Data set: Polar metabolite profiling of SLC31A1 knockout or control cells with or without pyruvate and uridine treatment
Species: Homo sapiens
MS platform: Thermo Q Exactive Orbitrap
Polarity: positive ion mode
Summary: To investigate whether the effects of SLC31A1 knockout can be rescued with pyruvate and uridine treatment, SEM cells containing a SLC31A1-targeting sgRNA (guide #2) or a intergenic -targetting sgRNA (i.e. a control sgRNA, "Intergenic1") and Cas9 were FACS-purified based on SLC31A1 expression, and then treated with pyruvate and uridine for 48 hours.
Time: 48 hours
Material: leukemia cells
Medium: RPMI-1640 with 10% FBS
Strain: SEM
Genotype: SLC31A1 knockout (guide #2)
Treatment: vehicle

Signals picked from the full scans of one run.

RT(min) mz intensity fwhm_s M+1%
8.75 305.097 1.7e5 89 -
8.75 431.077 1.7e5 24 -
8.75 285.059 1.5e5 30 -
8.75 350.107 1.4e5 25 -
8.75 320.097 1.3e5 19 -
8.75 436.107 1.3e5 40 -
8.75 334.123 1.3e5 33 -
8.75 562.103 1.2e5 7 -
8.75 242.066 1.2e5 25 -
8.75 208.045 1.1e5 19 -
8.75 376.050 1.1e5 6 -
8.75 119.045 1.1e5 15 -
8.75 389.069 1.1e5 16 -
8.75 244.093 9.7e4 33 -
8.75 386.118 9.6e4 10 -
8.75 304.084 9.5e4 16 -
8.75 212.103 9.4e4 24 -
8.75 230.078 8.6e4 10 -
8.75 155.034 8.1e4 55 -
8.75 317.047 8.0e4 15 -
8.75 429.123 6.5e4 9 -
8.77 199.021 4.2e5 18 -
8.77 324.091 3.7e5 36 -
8.77 148.004 3.3e5 16 -
8.77 399.011 3.1e5 24 -
8.77 156.029 2.4e5 19 -
8.77 304.065 2.4e5 38 -
8.77 377.117 2.2e5 13 -
8.77 273.072 2.1e5 19 -
8.77 501.066 2.1e5 6 -
8.77 398.031 2.0e5 9 -
8.77 362.107 2.0e5 18 -
8.77 201.051 1.7e5 12 -
8.77 414.059 1.3e5 15 -
8.77 108.011 1.2e5 10 -
8.77 412.097 1.1e5 16 -
8.77 246.108 1.1e5 97 -
8.77 214.032 1.1e5 9 -
8.77 253.032 9.8e4 7 -
8.77 406.096 8.5e4 16 -
